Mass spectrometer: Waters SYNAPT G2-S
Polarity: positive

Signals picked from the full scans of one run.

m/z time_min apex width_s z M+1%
780.591 12.62 9.4e2 19 2 58
621.363 12.62 4.4e2 36 - -
874.784 12.62 4.1e2 32 - -
924.751 12.62 3.7e2 32 - -
761.568 12.62 3.6e2 8 1 70
552.635 12.62 3.0e2 42 - -
171.149 12.63 6.5e2 18 - -
691.492 12.63 4.5e2 20 - -
857.689 12.63 4.3e2 11 - -
818.666 12.63 4.2e2 15 - -
313.186 12.63 3.8e2 24 - -
354.286 12.63 3.6e2 43 - -
816.590 12.66 1.8e3 17 1 53
774.544 12.66 1.7e3 11 1 37
832.685 12.66 8.3e2 10 - -
857.702 12.66 7.8e2 14 - -
845.688 12.66 7.0e2 22 - -
327.253 12.66 6.0e2 11 - -
794.722 12.66 5.9e2 32 - -
870.649 12.66 5.6e2 11 - -
826.629 12.66 5.6e2 40 - -
269.100 12.66 5.4e2 17 - -
844.684 12.66 5.4e2 26 - -
675.517 12.66 4.7e2 30 - -
690.481 12.66 4.6e2 8 - -
787.615 12.66 4.3e2 10 - -
817.673 12.66 4.1e2 5 - -
773.663 12.66 4.0e2 52 - -
898.734 12.66 3.9e2 28 - -
839.287 12.66 3.5e2 22 - -
864.799 12.66 3.4e2 12 - -
621.451 12.66 3.3e2 34 - -
856.725 12.66 3.3e2 34 1 68
720.535 12.66 3.3e2 11 - -
855.735 12.66 3.1e2 17 - -
824.769 12.68 8.2e2 32 - -
445.270 12.68 4.1e2 16 - -
570.457 12.68 3.6e2 22 - -
723.622 12.68 3.3e2 9 - -
898.748 12.68 3.1e2 13 - -
644.457 12.70 1.2e3 32 - -
733.509 12.70 5.1e2 7 - -
731.578 12.70 3.6e2 26 - -
1085.812 12.70 3.4e2 8 - -
896.768 12.70 3.2e2 37 - -
714.585 12.70 3.1e2 9 - -
301.075 12.71 4.8e2 36 - -
838.779 12.71 3.6e2 12 - -
351.141 12.71 3.2e2 5 - -
578.660 12.73 1.1e3 10 1 44
815.705 12.73 4.3e2 19 - -
783.603 12.73 3.1e2 20 - -
831.676 12.75 6.7e2 13 - -
365.139 12.75 3.5e2 9 - -
895.706 12.75 3.4e2 27 - -
790.594 12.75 3.2e2 32 - -
851.791 12.75 3.1e2 15 - -
230.248 12.77 1.2e3 227 - -
817.586 12.77 7.7e2 12 1 41
859.713 12.77 7.2e2 17 - -
694.634 12.77 6.4e2 10 - -
1084.803 12.77 4.5e2 16 - -
395.207 12.77 4.2e2 18 - -
663.457 12.77 3.9e2 19 - -
776.619 12.77 3.9e2 32 - -
790.642 12.77 3.8e2 10 - -
557.408 12.77 3.6e2 31 - -
732.510 12.78 8.2e2 35 - -
787.583 12.78 4.5e2 23 - -
858.691 12.78 3.7e2 9 - -
917.697 12.78 3.4e2 15 - -
818.675 12.80 5.0e2 34 - -
215.126 12.80 3.8e2 34 - -
482.406 12.80 3.4e2 17 - -
855.725 12.80 3.3e2 14 - -
902.818 12.82 5.6e2 19 - -
1084.810 12.82 4.6e2 10 - -
614.485 12.82 3.4e2 18 - -
830.663 12.82 3.1e2 16 - -
1040.779 12.83 8.6e2 16 - -
694.551 12.83 4.4e2 20 - -
895.722 12.83 3.5e2 28 - -
523.600 12.83 3.4e2 14 - -
970.745 12.83 3.1e2 7 - -
817.666 12.85 9.0e2 17 - -
829.727 12.85 5.1e2 12 - -
689.487 12.85 4.8e2 17 - -
780.706 12.85 4.4e2 18 - -
537.484 12.85 4.1e2 7 - -
304.301 12.87 6.8e2 22 - -
506.317 12.87 5.1e2 11 - -
365.136 12.87 4.6e2 14 - -
761.572 12.87 4.5e2 24 - -
859.701 12.89 5.4e2 7 - -
747.549 12.89 5.2e2 15 - -
512.415 12.89 3.5e2 47 - -
705.547 12.89 3.1e2 15 - -
815.650 12.90 7.2e2 58 1 70
871.710 12.90 6.1e2 53 1 65
836.762 12.90 5.3e2 15 - -
